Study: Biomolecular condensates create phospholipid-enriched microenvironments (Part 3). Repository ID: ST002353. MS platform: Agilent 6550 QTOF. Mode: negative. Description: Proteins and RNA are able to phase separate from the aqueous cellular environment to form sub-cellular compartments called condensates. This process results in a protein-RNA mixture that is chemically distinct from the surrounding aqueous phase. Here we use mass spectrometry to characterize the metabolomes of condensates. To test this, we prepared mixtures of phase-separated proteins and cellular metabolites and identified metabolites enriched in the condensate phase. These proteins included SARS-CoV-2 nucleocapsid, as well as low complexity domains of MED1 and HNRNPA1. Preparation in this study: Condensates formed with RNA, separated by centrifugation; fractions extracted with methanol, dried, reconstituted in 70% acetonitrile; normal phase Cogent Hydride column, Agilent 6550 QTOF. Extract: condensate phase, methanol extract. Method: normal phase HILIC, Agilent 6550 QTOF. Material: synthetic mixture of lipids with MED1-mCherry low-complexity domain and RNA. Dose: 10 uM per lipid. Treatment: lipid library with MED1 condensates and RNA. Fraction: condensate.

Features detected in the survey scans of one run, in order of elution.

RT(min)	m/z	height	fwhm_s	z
1.22	199.008	2.5e4	4	-
1.22	211.027	2.3e4	5	-
1.22	359.001	1.5e4	12	-
1.23	183.033	3.9e4	5	-
1.23	174.005	3.8e4	4	-
1.23	130.993	3.7e4	14	-
1.23	246.979	3.0e4	4	-
1.23	199.027	2.9e4	4	-
1.23	276.994	2.5e4	13	-
1.23	244.989	1.9e4	13	-
1.23	192.992	1.8e4	13	-
1.23	326.992	1.7e4	13	-
1.23	309.001	1.7e4	4	-
1.25	199.061	4.1e4	5	-
1.25	461.108	4.1e4	8	-
1.25	490.986	3.8e4	5	-
1.25	201.039	3.8e4	4	-
1.25	100.004	3.7e4	4	-
1.25	200.003	2.9e4	4	-
1.25	586.291	2.9e4	4	-
1.25	175.061	2.8e4	6	-
1.25	427.991	2.4e4	4	-
1.25	342.005	2.2e4	10	-
1.25	215.023	2.2e4	5	-
1.25	447.092	2.1e4	4	-
1.25	475.123	2.0e4	5	-
1.25	259.006	1.4e4	5	-
1.27	153.869	3.9e4	11	-
1.27	155.866	3.3e4	10	-
1.27	273.133	2.8e4	8	-
1.27	367.191	2.0e4	4	-
1.27	340.005	1.8e4	4	-
1.27	373.011	1.6e4	25	-
1.28	737.330	4.1e4	6	-
1.28	765.366	3.0e4	7	-
1.28	974.192	2.8e4	5	-
1.28	720.369	1.8e4	4	-
1.30	910.180	3.8e4	6	-
1.30	415.064	1.4e4	11	-
1.32	724.974	4.4e4	6	-
1.32	718.143	4.3e4	6	-
1.32	955.986	4.0e4	6	-
1.32	958.056	2.7e4	6	-
1.32	908.961	2.6e4	7	-
1.32	234.988	2.4e4	8	-
1.32	729.283	2.2e4	5	1
1.32	552.183	2.2e4	5	-
1.32	487.116	2.1e4	4	-
1.32	757.313	2.1e4	4	-
1.32	755.132	1.6e4	4	-
1.32	742.331	1.5e4	7	-
1.32	369.059	1.5e4	24	-
1.33	522.322	3.6e4	6	-
1.33	818.487	3.6e4	9	1
1.33	783.994	3.5e4	6	-
1.33	630.206	3.3e4	8	-
1.33	562.225	3.0e4	7	-
1.33	597.178	3.0e4	5	1
1.33	257.939	2.8e4	8	-
1.33	654.130	2.7e4	4	-
1.33	931.038	2.1e4	7	-
1.33	159.066	1.9e4	7	-
1.33	701.250	1.8e4	5	-
1.33	115.077	1.7e4	7	-
1.33	632.204	1.5e4	4	-
1.35	495.303	4.1e4	7	1
1.35	423.326	2.7e4	5	-
1.35	674.231	2.0e4	8	-
1.35	646.197	1.7e4	7	-
1.37	250.145	3.3e4	6	-
1.37	596.333	3.0e4	6	-
1.37	473.236	2.0e4	5	-
1.37	397.232	2.0e4	4	-
1.37	223.134	1.7e4	8	-
1.37	702.258	1.6e4	9	-
1.37	588.256	1.6e4	7	-
1.37	241.144	1.4e4	8	-
1.37	309.004	1.3e4	7	-
1.38	264.161	3.5e4	5	-
1.38	274.144	3.0e4	4	-
1.38	417.208	1.4e4	4	-
1.40	375.303	2.8e4	10	-
1.40	502.366	2.0e4	5	-
1.40	210.077	1.7e4	4	-
1.40	316.009	1.4e4	8	-
1.40	300.020	1.2e4	4	-
1.42	373.989	4.5e4	10	-
1.42	391.982	3.7e4	7	-
1.42	599.475	2.8e4	4	-
1.42	860.534	2.8e4	8	1
1.42	530.251	2.4e4	6	-
1.42	319.986	2.3e4	4	-
1.42	416.014	1.7e4	8	-
1.42	499.101	1.2e4	10	-
1.43	597.463	3.8e4	5	-
1.43	214.970	3.2e4	18	-
1.43	557.456	2.9e4	4	-
1.43	341.270	2.8e4	14	-
1.43	279.233	2.5e4	6	-
1.43	367.284	2.2e4	5	-
